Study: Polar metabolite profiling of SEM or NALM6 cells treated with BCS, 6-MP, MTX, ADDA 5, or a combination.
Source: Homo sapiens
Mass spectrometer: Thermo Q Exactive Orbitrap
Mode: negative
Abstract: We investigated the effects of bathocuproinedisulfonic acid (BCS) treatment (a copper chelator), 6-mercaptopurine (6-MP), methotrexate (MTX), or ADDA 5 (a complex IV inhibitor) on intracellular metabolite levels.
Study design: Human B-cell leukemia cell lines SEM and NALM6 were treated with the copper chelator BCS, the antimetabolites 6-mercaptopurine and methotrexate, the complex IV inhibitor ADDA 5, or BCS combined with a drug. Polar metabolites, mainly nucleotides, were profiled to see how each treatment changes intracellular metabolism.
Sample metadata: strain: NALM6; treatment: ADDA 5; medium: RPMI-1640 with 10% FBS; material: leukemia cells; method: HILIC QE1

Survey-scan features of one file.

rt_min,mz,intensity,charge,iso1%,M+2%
6.90,80.965,1.9e6,-,-,-
6.90,141.020,1.3e6,-,-,-
6.90,175.025,8.1e5,-,-,-
6.90,276.988,6.4e5,-,-,-
6.90,193.008,4.7e5,-,-,-
6.90,595.111,4.2e5,-,-,-
6.90,135.056,4.0e5,-,-,-
6.96,189.021,8.6e5,-,-,-
6.98,115.004,3.3e6,-,-,-
6.98,197.977,5.1e5,-,-,-
7.01,85.004,1.3e6,-,-,-
7.01,118.015,1.1e6,-,-,-
7.01,130.087,4.8e5,-,-,-
7.01,134.047,4.8e5,-,-,-
7.01,172.958,4.0e5,-,-,-
7.04,315.058,4.1e5,-,-,-
7.09,123.999,6.4e6,-,-,-
7.09,291.036,4.8e6,1,10,-
7.09,106.996,4.2e6,-,-,-
7.09,364.992,3.4e6,-,-,-
7.09,250.985,3.4e6,1,13,13
7.09,281.052,3.2e6,1,10,-
7.09,289.038,3.2e6,1,8,-
7.09,333.028,3.1e6,-,-,-
7.09,353.054,3.0e6,1,18,-
7.09,305.033,3.0e6,1,10,40
7.09,337.041,2.9e6,-,-,-
7.09,362.042,2.5e6,-,-,-
7.09,350.042,2.4e6,-,-,-
7.09,343.052,2.2e6,1,12,-
7.09,322.047,1.9e6,-,-,-
7.09,277.057,1.8e6,-,-,-
7.09,305.016,1.8e6,-,-,-
7.09,255.233,1.6e6,-,-,-
7.09,262.057,1.4e6,-,-,-
7.09,275.003,1.3e6,-,-,-
7.09,229.977,1.2e6,-,-,-
7.09,382.966,1.2e6,1,19,-
7.09,684.958,1.2e6,-,-,-
7.09,229.959,1.1e6,-,-,-
